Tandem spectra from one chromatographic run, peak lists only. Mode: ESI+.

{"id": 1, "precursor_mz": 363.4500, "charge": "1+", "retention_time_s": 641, "x": [195.134,247.177,275.125,293.282,303.114,305.224,307.105,321.252,345.238,346.393], "abundance": [11,24,11,13,12,25,37,11,100,66]}

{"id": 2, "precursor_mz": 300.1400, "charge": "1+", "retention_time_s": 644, "x": [96.122,106.928,123.139,198.927,212.996,240.205,245.145,264.216,282.132,283.142], "abundance": [13,9,10,12,10,29,40,15,61,100]}

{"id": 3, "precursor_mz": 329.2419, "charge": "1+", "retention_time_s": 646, "x": [137.037,196.971,239.068,251.033,252.912,255.076,268.205,283.218,311.252,312.197], "abundance": [41,30,21,22,38,76,86,34,100,33]}

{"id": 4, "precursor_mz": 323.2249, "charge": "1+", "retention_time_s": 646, "x": [175.178,179.048,209.097,235.262,262.244,263.218,265.072,277.220,305.265,306.336], "abundance": [12,10,14,10,14,34,17,12,100,18]}

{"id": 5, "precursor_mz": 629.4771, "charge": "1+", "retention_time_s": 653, "x": [323.089,544.063,545.040,569.261,571.395,573.265,593.411,610.698,611.503,612.552], "abundance": [22,53,29,47,29,49,22,32,100,50]}

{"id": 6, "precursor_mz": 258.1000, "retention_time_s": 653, "x": [158.031,174.160,182.855,195.096,198.162,212.151,213.076,223.211,240.061,241.143], "abundance": [4,5,4,8,6,9,4,12,34,100]}

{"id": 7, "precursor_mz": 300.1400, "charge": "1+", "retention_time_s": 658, "x": [113.155,137.131,165.096,240.204,255.305,256.821,265.299,269.118,282.109,283.133], "abundance": [12,20,19,31,16,18,21,19,36,100]}

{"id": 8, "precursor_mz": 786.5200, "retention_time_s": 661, "x": [183.969,350.228,517.431,568.404,701.179,702.149,725.875,726.653,768.562,769.642], "abundance": [63,48,27,49,100,56,38,29,38,50]}

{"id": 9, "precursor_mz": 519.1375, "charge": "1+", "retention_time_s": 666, "x": [147.066,149.045,167.056,221.084,281.051,299.062,326.965,341.019,344.976,415.037], "abundance": [17,58,10,14,100,59,18,13,27,36]}

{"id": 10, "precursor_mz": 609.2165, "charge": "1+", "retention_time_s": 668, "x": [355.053,421.237,523.898,524.990,549.431,551.262,573.262,590.568,591.379,592.438], "abundance": [22,22,48,20,24,29,23,29,100,48]}

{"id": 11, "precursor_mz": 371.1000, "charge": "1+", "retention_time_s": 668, "x": [91.057,149.045,266.999,268.978,281.051,285.009,299.061,325.329,339.039,355.069], "abundance": [2,7,59,4,11,100,9,3,2,93]}

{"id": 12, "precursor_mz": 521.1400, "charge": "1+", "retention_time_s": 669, "x": [280.963,281.959,283.050,299.050,300.035,300.970,416.945,502.520,503.520,504.987], "abundance": [21,9,28,6,3,3,3,8,11,100]}

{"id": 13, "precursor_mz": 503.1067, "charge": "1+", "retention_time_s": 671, "x": [147.066,149.045,221.084,281.051,299.061,326.966,341.018,344.976,359.029,415.037], "abundance": [36,100,28,91,61,32,24,34,14,56]}

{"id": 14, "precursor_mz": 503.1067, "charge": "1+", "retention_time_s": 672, "x": [221.024,238.989,280.989,298.934,341.012,358.995,414.991,471.197,485.279,486.360], "abundance": [11,2,100,17,12,2,36,3,7,2]}

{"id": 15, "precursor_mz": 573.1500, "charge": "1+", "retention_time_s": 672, "x": [554.348,573.147], "abundance": [1,100]}

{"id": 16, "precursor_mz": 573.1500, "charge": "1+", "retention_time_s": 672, "x": [301.172,383.268,523.403,524.153,527.312,554.394,555.401,556.277,563.878,564.688], "abundance": [17,17,20,56,16,37,100,34,72,25]}

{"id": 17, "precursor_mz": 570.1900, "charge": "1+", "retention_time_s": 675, "x": [371.220,372.109,373.178,477.397,505.073,520.407,521.097,551.362,552.467,553.411], "abundance": [21,9,31,14,5,7,100,7,6,27]}

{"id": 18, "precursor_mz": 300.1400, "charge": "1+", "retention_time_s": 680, "x": [168.039,171.192,200.048,240.022,240.999,258.155,266.141,280.346,282.242,283.143], "abundance": [18,9,12,22,19,19,10,15,78,100]}

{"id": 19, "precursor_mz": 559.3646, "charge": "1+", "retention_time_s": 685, "x": [417.357,429.340,447.293,475.281,489.299,503.191,523.330,540.518,541.388,542.352], "abundance": [13,10,10,11,15,65,41,11,100,11]}

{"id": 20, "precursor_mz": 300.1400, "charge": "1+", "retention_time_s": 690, "x": [138.112,147.979,215.938,238.271,240.227,257.926,262.171,264.194,265.296,282.285], "abundance": [43,37,33,31,47,33,31,81,89,100]}

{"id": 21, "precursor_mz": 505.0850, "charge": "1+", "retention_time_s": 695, "x": [109.101,133.085,147.066,149.045,262.965,371.162,385.178,400.983,418.996,448.250], "abundance": [5,8,7,21,6,5,12,100,23,6]}

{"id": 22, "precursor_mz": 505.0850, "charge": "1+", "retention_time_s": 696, "x": [283.087,400.991,417.234,419.888,445.291,469.400,486.370,487.305,488.941,496.735], "abundance": [3,6,3,4,6,4,10,25,100,35]}

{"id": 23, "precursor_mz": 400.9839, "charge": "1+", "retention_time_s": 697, "x": [123.041,137.057,197.079,297.045,311.294,343.131,365.315,382.319,383.331,400.984], "abundance": [1,1,1,3,4,5,1,1,5,100]}

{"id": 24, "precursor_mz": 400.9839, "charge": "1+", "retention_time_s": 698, "x": [271.130,297.043,299.222,300.131,343.113,355.263,382.228,383.305,384.306,392.734], "abundance": [10,12,19,19,16,12,22,100,12,10]}

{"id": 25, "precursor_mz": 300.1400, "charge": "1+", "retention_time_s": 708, "x": [299.314,300.061,300.076,300.144,300.217,300.233,300.312], "abundance": [12,1,1,100,1,1,2]}

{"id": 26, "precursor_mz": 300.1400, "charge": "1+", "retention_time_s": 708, "x": [140.100,162.206,167.938,216.174,240.199,241.066,268.230,282.171,283.205,291.237], "abundance": [8,14,9,8,15,11,9,42,100,16]}

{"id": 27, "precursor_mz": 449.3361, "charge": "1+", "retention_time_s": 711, "x": [109.119,363.899,365.012,375.329,389.322,391.411,407.347,431.356,432.354,440.486], "abundance": [11,11,15,9,31,9,12,100,21,18]}

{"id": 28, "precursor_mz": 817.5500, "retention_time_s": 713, "x": [219.032,538.190,575.507,576.153,630.455,632.109,688.150,799.631,800.477], "abundance": [10,1,9,92,1,100,16,1,2]}

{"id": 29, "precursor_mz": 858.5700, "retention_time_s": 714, "x": [718.425,760.346,761.331,773.292,798.520,799.495,801.176,802.327,822.511,840.475], "abundance": [7,8,7,36,8,14,20,100,9,26]}

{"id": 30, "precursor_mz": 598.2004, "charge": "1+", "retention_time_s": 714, "x": [149.045,163.060,237.079,281.051,299.061,317.179,327.093,341.017,359.027,415.036], "abundance": [37,41,100,78,54,25,45,25,20,67]}

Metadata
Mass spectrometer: LTQ Velos ETD
Method: LC-MS/MS lipidomics positive mode
Run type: pooled QC
Dataset: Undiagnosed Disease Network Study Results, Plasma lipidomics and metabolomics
